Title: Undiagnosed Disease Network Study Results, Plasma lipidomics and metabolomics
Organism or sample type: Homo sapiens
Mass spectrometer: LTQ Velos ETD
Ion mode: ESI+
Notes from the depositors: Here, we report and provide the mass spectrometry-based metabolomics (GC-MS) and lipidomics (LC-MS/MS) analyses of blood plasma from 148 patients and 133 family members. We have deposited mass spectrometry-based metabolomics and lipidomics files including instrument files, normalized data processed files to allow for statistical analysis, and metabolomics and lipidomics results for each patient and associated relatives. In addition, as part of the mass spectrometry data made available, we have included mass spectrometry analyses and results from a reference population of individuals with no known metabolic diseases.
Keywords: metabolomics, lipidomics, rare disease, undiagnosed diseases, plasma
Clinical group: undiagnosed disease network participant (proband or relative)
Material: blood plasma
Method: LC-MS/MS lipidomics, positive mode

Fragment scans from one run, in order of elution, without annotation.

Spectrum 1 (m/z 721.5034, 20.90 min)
strong (>30%): 184.073
medium (5-30%): 185.076 186.077
weak (<5%): 124.999 263.752 496.237 574.753 607.382

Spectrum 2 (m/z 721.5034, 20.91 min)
strong (>30%): 183.976 185.023
medium (5-30%): 186.056
weak (<5%): 411.365 480.432 580.421 596.585 663.425

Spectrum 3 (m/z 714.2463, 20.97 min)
strong (>30%): 237.000
medium (5-30%): 206.955 311.015 354.976 370.964 384.977 444.989 458.973
weak (<5%): 222.966 532.983 607.045

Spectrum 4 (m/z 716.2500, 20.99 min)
strong (>30%): 237.079 239.075
medium (5-30%): 238.079
weak (<5%): 221.084 311.097 313.094

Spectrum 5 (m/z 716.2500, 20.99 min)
strong (>30%): 237.031 238.017 239.017
medium (5-30%): 206.998 311.063 313.077 357.034 371.101 373.083 447.048
weak (<5%): 208.986 223.044 312.180 355.061 372.114 385.178 386.142 387.114 461.081 535.075 575.541 609.074

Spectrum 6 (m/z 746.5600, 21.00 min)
strong (>30%): 183.987 605.471
medium (5-30%): 184.966 603.469 604.482 728.605

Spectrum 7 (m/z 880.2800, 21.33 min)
strong (>30%): 237.079
medium (5-30%): 238.079 239.075 311.097
weak (<5%): 163.060 207.068 223.063 312.098 313.096

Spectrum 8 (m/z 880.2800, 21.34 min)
strong (>30%): 831.217
medium (5-30%): 237.079 238.087 239.076 830.575
weak (<5%): 609.132 829.382

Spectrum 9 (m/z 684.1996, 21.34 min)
strong (>30%): 221.084 341.017 355.069 359.028
medium (5-30%): 147.065 149.045 207.032 223.063 225.042 239.095 266.999 281.051 285.009 299.061 400.984 429.088 475.003
weak (<5%): 295.103 324.986 342.018 415.036 418.994

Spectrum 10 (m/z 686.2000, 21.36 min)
strong (>30%): 149.044 221.084 341.017 342.017 343.015 355.069 356.070 357.067 359.027 361.025 431.086
medium (5-30%): 147.065 207.032 222.084 223.079 225.042 281.050 285.009 360.028 402.981 429.088 430.088

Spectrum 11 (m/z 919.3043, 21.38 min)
strong (>30%): 834.598 860.667
medium (5-30%): 833.606 835.292 858.897 859.683 861.647 900.704
weak (<5%): 246.010 371.262 492.146 615.280 700.705 742.905 748.271 783.591 794.716 798.668 836.606 877.588 889.620 901.700

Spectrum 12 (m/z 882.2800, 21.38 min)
strong (>30%): 237.079 238.079 239.075
medium (5-30%): 163.060 240.077 313.094
weak (<5%): 207.069 223.063 241.071 311.097 312.097

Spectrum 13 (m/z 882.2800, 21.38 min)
strong (>30%): 833.164
medium (5-30%): 237.042 238.054 239.015 832.463
weak (<5%): 611.212 831.318

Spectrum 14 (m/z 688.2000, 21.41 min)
strong (>30%): 431.042 432.051 433.038
medium (5-30%): 342.948 343.966 344.974 355.039 356.046 357.011 357.999 359.033 429.030 430.063
weak (<5%): 221.058 268.943 341.067 342.062 361.015 448.077 449.070

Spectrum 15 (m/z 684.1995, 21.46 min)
strong (>30%): 221.084 341.017 355.069 359.027 429.088
medium (5-30%): 147.065 149.044 207.032 223.063 225.042 239.094 266.998 281.050 285.009 299.061 400.983 475.002
weak (<5%): 295.102 324.986 415.036 418.993 489.054

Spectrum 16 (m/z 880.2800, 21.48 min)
strong (>30%): 237.079
medium (5-30%): 238.079 239.075
weak (<5%): 163.060 207.068 223.063 311.097 313.096

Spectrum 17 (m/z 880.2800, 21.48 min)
strong (>30%): 831.159
medium (5-30%): 237.034 238.071 239.075 830.493
weak (<5%): 608.206 609.170 829.356

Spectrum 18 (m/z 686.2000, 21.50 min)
strong (>30%): 149.044 221.084 341.017 342.018 343.014 355.069 357.066 359.027 361.025 431.085
medium (5-30%): 147.065 207.032 222.084 223.079 225.042 266.999 281.051 285.009 356.070 360.028 402.981 429.087

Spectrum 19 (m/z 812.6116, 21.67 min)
strong (>30%): 184.011 752.501
medium (5-30%): 753.499
weak (<5%): 627.541 628.501 751.641 754.511

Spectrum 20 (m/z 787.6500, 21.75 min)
strong (>30%): 184.020
medium (5-30%): 185.072 186.141 769.726
weak (<5%): 768.819

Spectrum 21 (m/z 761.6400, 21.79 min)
strong (>30%): 183.980
medium (5-30%): 184.965 186.026 743.547

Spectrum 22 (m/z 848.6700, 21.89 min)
strong (>30%): 183.989
medium (5-30%): 237.023 354.966 415.189 789.525 790.558 810.550
weak (<5%): 564.382 665.464 788.405

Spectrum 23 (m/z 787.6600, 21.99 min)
strong (>30%): 183.992
medium (5-30%): 184.988 185.996 769.652
weak (<5%): 768.821

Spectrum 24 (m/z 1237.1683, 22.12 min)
strong (>30%): 1100.992 1114.753 1130.925 1188.362 1189.026 1203.158 1221.115
medium (5-30%): 830.866 831.910 832.753 1013.063 1026.995 1100.003 1130.078 1202.538 1205.100 1220.486
weak (<5%): 892.925 924.188 967.015 1009.944 1117.069

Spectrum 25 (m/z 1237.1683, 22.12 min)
strong (>30%): 1099.841 1113.919 1129.968 1187.938 1202.003 1219.929
medium (5-30%): 830.562 831.291 832.139 878.004 923.433 1011.952 1025.991 1112.914 1129.359 1203.943
weak (<5%): 819.210 938.007 1010.928 1025.082 1116.242 1205.103

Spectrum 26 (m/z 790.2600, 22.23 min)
strong (>30%): 184.005 237.010
medium (5-30%): 184.971 186.059 238.042 238.999
weak (<5%): 207.078 208.009 209.059 311.086 312.079 313.050 356.046 357.041 371.062 373.100 386.964 447.186 461.081 605.586 746.425 771.649

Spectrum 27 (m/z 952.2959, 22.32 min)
strong (>30%): 903.163
medium (5-30%): 237.039 681.137 902.246
weak (<5%): 311.071 607.143

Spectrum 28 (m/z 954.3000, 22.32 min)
strong (>30%): 237.079
medium (5-30%): 163.060 238.079 239.075 311.097
weak (<5%): 207.068 223.063 312.098 313.095

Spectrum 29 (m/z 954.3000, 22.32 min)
strong (>30%): 905.101
medium (5-30%): 236.976 683.043 904.388
weak (<5%): 237.989 238.977 310.999 609.053 682.110 903.541

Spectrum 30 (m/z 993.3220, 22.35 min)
strong (>30%): 905.065
medium (5-30%): 743.063 757.173 816.914 830.997 853.512
weak (<5%): 369.325 489.656 557.317 599.651 622.768 669.104 683.157 771.084 797.759 810.368 834.827 917.093 934.446 935.565 946.767 955.468

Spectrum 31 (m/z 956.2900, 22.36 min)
strong (>30%): 237.079 238.079 239.075
medium (5-30%): 163.060 240.076
weak (<5%): 207.068 223.063 241.072 311.097 312.099 313.095

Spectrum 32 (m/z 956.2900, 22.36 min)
strong (>30%): 907.128
medium (5-30%): 237.009 906.108
weak (<5%): 238.028 239.001 683.137 685.136

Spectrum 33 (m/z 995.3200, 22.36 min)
strong (>30%): 907.081
medium (5-30%): 417.305 697.082 730.924 745.158 821.332 830.927 831.852 833.205 879.609 904.963 906.252 935.773 959.358
weak (<5%): 289.090 586.367 713.257 773.107 812.713 818.932 825.857 977.577

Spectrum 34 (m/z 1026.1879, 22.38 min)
strong (>30%): 149.044 221.084 534.969 594.936 728.920
medium (5-30%): 147.065 225.042 239.094 281.051 299.061 326.964 341.017 344.973 359.028 400.985 415.036 460.951 474.999 608.986 654.902 668.952 742.973

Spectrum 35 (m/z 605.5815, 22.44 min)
strong (>30%): 299.275 346.368 570.553 588.511
medium (5-30%): 569.702
weak (<5%): 300.263

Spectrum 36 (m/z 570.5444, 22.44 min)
strong (>30%): 225.124 272.212 299.166
medium (5-30%): 120.994 123.019 134.981 137.081 148.957 254.221 271.181 328.264 496.467
weak (<5%): 125.103 151.048 152.991 158.120 163.081 172.104 207.148 253.176 283.201 327.213

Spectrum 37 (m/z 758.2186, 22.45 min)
strong (>30%): 149.044 221.084 281.050 299.061 341.017 355.069 415.035
medium (5-30%): 147.065 184.073 207.032 225.042 239.094 266.998 285.008 326.965 344.975 359.028 400.984 429.088 475.002
weak (<5%): 167.055 503.107

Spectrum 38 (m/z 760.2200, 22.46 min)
strong (>30%): 147.065 149.044 221.084 281.050 282.051 283.048 299.061 341.017 342.017 343.015 355.069 415.035 417.033
medium (5-30%): 184.073 207.032 225.042 301.058 356.069 357.067 359.028 361.025 416.036

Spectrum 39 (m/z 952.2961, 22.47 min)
strong (>30%): 903.159
medium (5-30%): 237.029 681.084 902.506
weak (<5%): 311.145 607.064 901.367

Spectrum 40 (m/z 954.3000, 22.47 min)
strong (>30%): 237.079
medium (5-30%): 238.079 239.075 311.097
weak (<5%): 163.060 207.068 223.063

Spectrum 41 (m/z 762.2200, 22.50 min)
strong (>30%): 147.065 149.044 151.041 184.073 221.084 223.080 281.050 282.051 283.048 299.060 301.058 341.017 342.017 343.015 344.015 357.067 361.025 417.034
medium (5-30%): 222.084 300.061 419.032 638.584

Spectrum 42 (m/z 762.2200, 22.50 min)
strong (>30%): 280.958 281.967 282.958 283.976 430.998 431.970 432.960 505.006 506.011 507.011 638.502
medium (5-30%): 183.966 284.984 299.006 300.929 342.923 355.057 356.973 428.987 430.032 502.951 504.096

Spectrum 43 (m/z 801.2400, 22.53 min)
strong (>30%): 184.003
medium (5-30%): 185.026 782.595
weak (<5%): 186.220 783.721

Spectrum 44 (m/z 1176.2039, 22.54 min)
strong (>30%): 1039.924 1128.064 1141.964
medium (5-30%): 952.005 965.028 965.959 1039.041 1054.023 1069.388 1070.198 1142.573 1144.143 1160.115
weak (<5%): 326.868 683.148 684.095 758.182 876.972 1067.686 1159.169

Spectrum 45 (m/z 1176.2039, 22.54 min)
strong (>30%): 1038.983 1126.976 1141.093
medium (5-30%): 817.010 950.898 965.016 1052.989 1069.148 1140.448 1142.968 1159.020
weak (<5%): 743.124 863.109 876.901 905.065 979.067 1127.741

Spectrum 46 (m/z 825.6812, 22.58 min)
strong (>30%): 184.001
medium (5-30%): 766.535 807.585
weak (<5%): 765.547

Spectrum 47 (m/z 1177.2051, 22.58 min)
strong (>30%): 1143.949
medium (5-30%): 793.046 793.663 953.695 1041.068 1041.960 1055.996 1129.973 1146.044 1162.060
weak (<5%): 325.113 549.924 795.758 812.431 819.976 891.931 965.901 967.045 968.087 1040.046 1072.272 1144.560

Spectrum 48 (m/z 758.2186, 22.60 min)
strong (>30%): 149.044 221.084 281.050 299.061 341.017 355.069 359.028 415.035
medium (5-30%): 147.065 184.073 207.032 225.043 239.095 266.998 285.009 326.965 344.975 429.088 475.003
weak (<5%): 167.055 223.063 400.982

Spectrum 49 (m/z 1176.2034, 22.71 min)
strong (>30%): 1040.082 1053.786 1070.251 1128.089 1141.666 1142.267 1160.121
medium (5-30%): 461.994 522.605 535.093 758.411 804.085 808.401 851.522 952.145 964.820 966.089 980.347 1055.185 1106.198 1144.121 1158.894

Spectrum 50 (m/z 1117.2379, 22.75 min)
strong (>30%): 995.102 1011.049 1069.062 1100.941
medium (5-30%): 262.257 264.242 355.197 613.627 630.427 631.741 818.929 893.056 906.418 907.074 955.710 956.652 980.106 980.999 993.906 1010.230 1083.233 1085.142

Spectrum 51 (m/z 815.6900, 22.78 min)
strong (>30%): 183.967
medium (5-30%): 184.950 185.968 797.577
weak (<5%): 796.620

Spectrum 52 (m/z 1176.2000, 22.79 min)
strong (>30%): 850.479 876.802 964.960 1038.921 1088.080 1127.026 1141.003 1151.413 1159.011 1166.476
medium (5-30%): 746.090 773.456 781.634 813.629 859.526 883.708 1048.703 1053.253 1069.130 1118.914 1135.731 1157.950

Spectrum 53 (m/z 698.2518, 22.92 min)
strong (>30%): 149.044 207.032 221.084 225.042 281.051 295.103
medium (5-30%): 147.065 239.095 299.061 355.069 369.121
weak (<5%): 167.055 209.011 341.017

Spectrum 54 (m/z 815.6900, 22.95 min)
strong (>30%): 184.054
medium (5-30%): 185.050 186.039 797.619

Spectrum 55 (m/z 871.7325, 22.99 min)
strong (>30%): 688.604 812.658 813.545 825.691
medium (5-30%): 250.144 269.203 445.780 447.402 517.352 521.583 604.349 605.318 633.469 643.435 747.895 761.785 787.529 796.299 805.542 811.617 852.734 853.881

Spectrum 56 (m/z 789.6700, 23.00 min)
strong (>30%): 184.003
medium (5-30%): 184.973 770.560 771.562
weak (<5%): 185.986

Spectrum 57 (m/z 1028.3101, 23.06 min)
strong (>30%): 237.079
medium (5-30%): 238.079 239.075 311.097
weak (<5%): 163.060 207.032 207.068 223.063 312.098

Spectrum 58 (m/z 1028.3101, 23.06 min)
strong (>30%): 979.241
medium (5-30%): 237.099 978.612
weak (<5%): 238.098 239.040 683.158 756.320 757.198 977.584

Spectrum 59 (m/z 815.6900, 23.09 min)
strong (>30%): 184.019
medium (5-30%): 185.050 186.118 797.651

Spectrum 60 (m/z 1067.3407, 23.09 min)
strong (>30%): 1011.527
medium (5-30%): 955.641
weak (<5%): 819.748 978.967 1026.843

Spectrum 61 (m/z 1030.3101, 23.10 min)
strong (>30%): 237.079 238.079 239.075
medium (5-30%): 207.067 223.063 240.078
weak (<5%): 163.060 208.068 311.098 313.095

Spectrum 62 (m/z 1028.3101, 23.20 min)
strong (>30%): 237.079
medium (5-30%): 223.063 238.079 239.075
weak (<5%): 163.059 207.030 207.068 281.052 311.095 784.352

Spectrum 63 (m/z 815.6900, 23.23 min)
strong (>30%): 184.002
medium (5-30%): 184.983 185.987 797.595
